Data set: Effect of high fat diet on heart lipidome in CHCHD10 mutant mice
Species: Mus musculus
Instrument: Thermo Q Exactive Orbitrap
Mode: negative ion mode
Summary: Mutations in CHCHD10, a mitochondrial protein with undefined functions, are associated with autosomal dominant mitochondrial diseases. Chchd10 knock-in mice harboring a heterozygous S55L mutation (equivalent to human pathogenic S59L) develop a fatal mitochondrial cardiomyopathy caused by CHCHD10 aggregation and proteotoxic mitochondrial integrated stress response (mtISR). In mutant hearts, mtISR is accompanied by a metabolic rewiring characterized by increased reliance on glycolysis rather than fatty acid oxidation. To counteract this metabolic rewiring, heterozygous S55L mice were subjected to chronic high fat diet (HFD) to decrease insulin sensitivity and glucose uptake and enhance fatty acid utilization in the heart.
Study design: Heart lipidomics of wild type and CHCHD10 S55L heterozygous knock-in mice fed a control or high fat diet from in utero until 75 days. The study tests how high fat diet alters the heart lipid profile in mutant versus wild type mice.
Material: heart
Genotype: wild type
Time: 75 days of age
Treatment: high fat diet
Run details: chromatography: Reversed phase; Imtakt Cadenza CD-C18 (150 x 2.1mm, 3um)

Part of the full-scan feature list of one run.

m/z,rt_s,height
878.5920,1047,4.5e6
761.5824,1047,2.7e6
796.5982,1047,1.2e6
887.5656,1049,2.7e7
790.5374,1049,5.9e6
810.5657,1050,2.8e7
1224.7663,1050,8.0e5
878.5530,1051,7.5e5
1223.7632,1054,1.1e6
776.5478,1054,6.3e5
849.5649,1054,5.2e5
836.5813,1055,1.6e7
1207.7687,1055,8.2e6
840.5765,1055,5.0e6
904.5700,1055,5.8e5
782.4956,1056,7.9e5
866.5928,1057,6.6e5
714.5084,1058,2.2e7
899.5655,1058,9.0e5
1494.0329,1060,1.0e7
814.5012,1060,4.6e6
1462.0288,1060,1.5e6
1512.0434,1060,7.0e5
1516.0111,1060,5.7e5
746.5137,1061,2.7e8
809.5095,1061,9.7e5
1584.0648,1061,8.5e5
1488.0429,1063,1.4e6
1524.0533,1063,5.4e5
836.5450,1064,2.9e7
740.5247,1064,2.4e7
776.5217,1064,5.0e6
1514.0572,1064,7.3e5
1520.0483,1065,4.6e6
808.5117,1065,5.3e5
812.5449,1066,6.1e6
772.5289,1068,1.3e8
1546.0635,1068,2.1e6
840.5165,1069,2.6e6
952.5913,1069,9.8e5
812.5818,1070,5.6e6
786.5653,1071,5.2e6
842.5913,1071,5.8e5
838.5968,1072,6.4e6
816.5775,1072,2.8e6
761.5339,1072,1.7e6
1580.1045,1072,8.7e5
854.5924,1073,2.1e7
896.5858,1074,1.4e6
904.6082,1074,5.9e5
913.5816,1076,4.2e6
868.5641,1076,2.3e6
219.6506,1077,8.0e5
878.5923,1078,3.2e8
818.5700,1078,2.9e6
799.5486,1078,1.2e6
798.5442,1079,1.2e6
1598.1154,1079,1.2e6
764.5239,1080,3.9e7
887.5652,1080,4.9e6
946.5795,1080,4.4e6
895.5814,1080,2.5e6
832.5127,1080,7.1e5
1543.1441,1082,1.3e6
790.5395,1084,4.0e7
709.5522,1084,2.3e7
673.4816,1084,2.9e6
708.5459,1084,1.6e6
858.5273,1086,8.9e5
836.5818,1088,5.3e6
788.5814,1088,1.9e6
1556.1072,1088,8.1e5
1514.0562,1088,5.3e5
752.5233,1089,3.1e6
790.5021,1089,1.9e6
814.5971,1089,1.1e6
1446.0335,1089,1.1e6
722.5136,1091,8.2e7
838.5600,1092,1.2e7
760.5289,1092,1.5e6
1456.0744,1092,1.4e6
1472.0486,1092,1.0e6
778.5609,1093,7.9e7
1482.0903,1093,2.8e6
846.5473,1093,1.3e6
816.5170,1093,1.2e6
699.4976,1093,1.0e6
1512.1189,1093,8.9e5
718.5387,1093,8.6e5
768.5314,1093,6.6e5
866.5933,1093,6.3e5
1498.0643,1094,5.9e5
748.5289,1095,7.2e7
1538.1357,1095,2.6e6
1508.1059,1095,2.3e6
863.5656,1095,1.7e6
592.5288,1096,4.8e6
872.5622,1096,2.5e6
565.5099,1096,2.2e6
643.5263,1096,1.8e6
794.5458,1096,1.7e6
821.5663,1096,1.5e6
1253.0537,1096,9.5e5
928.5929,1096,5.5e5
804.5766,1097,2.2e8
1564.1529,1097,4.5e6
1279.0683,1097,1.7e6
1535.1809,1097,1.7e6
201.1467,1097,5.5e5
843.5863,1097,5.4e5
775.5976,1099,3.7e7
744.5545,1099,2.2e6
715.5720,1099,1.1e6
1588.1494,1099,6.6e5
575.5386,1100,6.2e7
774.5448,1100,7.0e6
574.5325,1101,4.4e6
529.5326,1101,2.2e6
1558.1208,1101,8.6e5
1589.1548,1102,6.8e5
854.5921,1103,4.3e8
922.5799,1103,3.7e6
794.5747,1103,2.5e6
844.5633,1103,2.5e6
871.5815,1103,2.4e6
1585.1953,1103,1.6e6
213.6507,1103,1.1e6
1591.1695,1103,8.5e5
855.2466,1103,5.5e5
213.9015,1103,5.2e5
880.6072,1107,4.2e7
1321.0795,1107,1.5e6
1550.1148,1108,2.4e6
766.5399,1109,4.6e6
889.5816,1109,2.1e6
698.5133,1110,8.0e6
760.5295,1110,4.7e6
801.6127,1110,4.7e6
816.5550,1110,1.9e6
751.5483,1110,1.5e6
1490.0581,1110,9.1e5
790.5399,1111,5.7e8
1582.0849,1111,2.1e7
789.9560,1111,7.1e5
1547.1504,1111,6.0e5
858.5267,1112,5.1e6
790.4418,1113,1.3e6
853.5357,1113,7.9e5
788.5459,1115,1.3e7
1516.0729,1115,6.0e5
724.5294,1116,5.5e6
1576.1323,1117,7.7e6
862.5966,1119,4.1e6
838.5969,1119,3.6e6
1574.1384,1119,4.9e5
830.5925,1120,2.8e8
775.5497,1120,6.3e6
770.5702,1120,2.5e6
207.6505,1120,6.4e5
831.6614,1120,6.3e5
898.5798,1121,4.3e6
820.5636,1121,2.4e6
847.5817,1124,2.3e6
1534.1210,1124,1.2e6
892.6092,1124,9.2e5
748.5292,1125,3.4e7
814.5596,1125,4.9e5
690.5084,1126,1.0e6
816.5178,1127,8.4e5
778.5369,1127,7.2e5
774.5445,1128,8.4e6
1261.8147,1128,7.0e5
716.5241,1130,1.1e7
906.6232,1131,2.2e6
1552.1323,1131,1.8e6
1251.7945,1131,7.0e5
1516.0747,1131,6.9e5
801.5658,1132,2.1e6
1484.0705,1132,6.3e5
840.6109,1133,1.7e6
1558.0826,1133,1.5e6
829.5347,1133,1.1e6
834.5276,1134,5.9e6
864.6123,1134,1.5e6
767.1008,1134,6.2e5
765.9963,1134,5.1e5
766.5399,1135,5.4e8
1534.0852,1135,2.7e7
1235.7994,1135,3.0e6
736.5303,1135,2.0e6
777.6107,1135,1.3e6
1556.0654,1135,1.1e6
767.4847,1135,1.0e6
870.5770,1135,6.4e5
896.4977,1135,5.0e5
762.5425,1136,6.3e5
880.6075,1138,6.8e7
792.5543,1138,2.8e7
766.5971,1138,3.0e6
1560.0975,1138,2.4e6
